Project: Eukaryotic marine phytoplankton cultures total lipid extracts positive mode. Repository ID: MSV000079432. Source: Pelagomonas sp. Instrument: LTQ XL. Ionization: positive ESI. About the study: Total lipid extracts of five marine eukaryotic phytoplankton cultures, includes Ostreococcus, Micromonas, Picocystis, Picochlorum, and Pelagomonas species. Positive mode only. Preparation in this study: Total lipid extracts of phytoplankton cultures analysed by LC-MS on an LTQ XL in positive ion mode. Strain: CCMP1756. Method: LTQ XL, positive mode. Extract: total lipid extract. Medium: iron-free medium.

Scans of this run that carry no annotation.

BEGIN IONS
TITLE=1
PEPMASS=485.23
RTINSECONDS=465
176.9879 105
213.0788 94
227.1192 362
253.1508 194
255.0723 999
256.1458 98
281.1115 237
291.3041 866
295.1049 214
335.1975 160
359.2033 360
427.2533 219
441.3488 90
467.2260 196
END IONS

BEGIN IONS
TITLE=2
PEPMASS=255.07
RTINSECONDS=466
88.8667 36
133.0166 342
149.1032 142
193.1588 999
210.0510 96
237.0342 57
END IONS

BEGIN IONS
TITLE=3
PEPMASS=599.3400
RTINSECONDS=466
221.1524 71
263.1533 80
355.1244 121
373.2520 218
395.2935 111
401.4097 71
411.2918 159
427.3095 98
429.4089 269
507.2721 275
557.3005 153
563.4570 195
580.3679 383
581.4153 999
END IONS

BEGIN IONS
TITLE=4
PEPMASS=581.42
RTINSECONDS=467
179.1252 185
305.2068 172
355.2675 459
393.2633 189
411.2246 328
425.3828 208
429.3903 197
441.1447 202
506.2293 166
522.4940 169
524.3622 187
525.5506 479
562.4028 311
563.3836 999
END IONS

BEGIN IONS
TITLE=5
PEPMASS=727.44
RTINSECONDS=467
221.1669 40
301.2284 33
547.3950 128
561.3752 72
579.4241 83
621.4673 78
635.3839 999
636.5374 45
637.6519 79
638.4224 277
639.4106 236
640.3667 54
709.3642 190
710.4991 78
END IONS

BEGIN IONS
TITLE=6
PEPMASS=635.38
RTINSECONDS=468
221.1426 69
251.1800 71
279.2680 147
289.1042 77
301.1684 147
307.2668 126
323.2574 99
339.3059 119
361.3324 111
431.2989 92
469.3105 200
487.2947 142
529.3780 315
547.4179 999
END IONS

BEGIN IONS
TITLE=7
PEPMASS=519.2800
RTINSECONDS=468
247.0277 526
248.0972 50
267.2317 64
275.0471 496
293.1881 50
295.1821 255
313.1511 697
314.1519 115
321.2619 228
322.2637 56
461.1748 999
462.2543 675
463.3038 162
476.3084 79
END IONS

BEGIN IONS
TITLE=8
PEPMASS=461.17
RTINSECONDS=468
247.0937 127
255.1163 155
265.1260 51
275.2339 22
295.2364 32
305.2445 119
313.2006 999
314.2871 116
333.2216 62
403.1920 97
405.2407 219
432.3281 67
443.1859 33
447.2779 148
END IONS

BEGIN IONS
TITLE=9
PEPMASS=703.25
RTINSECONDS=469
371.3445 280
372.3633 170
389.3369 99
409.3497 97
427.2583 133
544.4172 107
545.4016 178
579.3972 456
597.4080 737
611.3608 283
615.4714 318
647.3426 203
667.3417 402
685.3498 999
END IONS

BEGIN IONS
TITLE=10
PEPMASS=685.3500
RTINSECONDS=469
287.2602 99
319.2822 172
377.2531 153
389.3574 168
445.4601 93
505.2032 175
561.5737 210
579.4346 328
593.4235 310
597.4307 999
652.5452 77
667.5474 896
677.4135 92
680.7851 135
END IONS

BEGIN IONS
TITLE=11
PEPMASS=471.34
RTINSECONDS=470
191.1299 52
227.0665 999
228.0592 87
267.1360 573
268.2112 78
284.2174 22
411.3366 28
413.2381 162
414.2853 36
439.2131 115
452.5316 23
453.2503 81
454.3510 26
END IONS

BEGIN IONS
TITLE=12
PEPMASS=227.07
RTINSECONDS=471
98.9893 169
106.9404 57
124.0261 53
135.1488 118
151.0126 95
169.0275 999
170.0562 115
200.0917 160
209.1315 530
END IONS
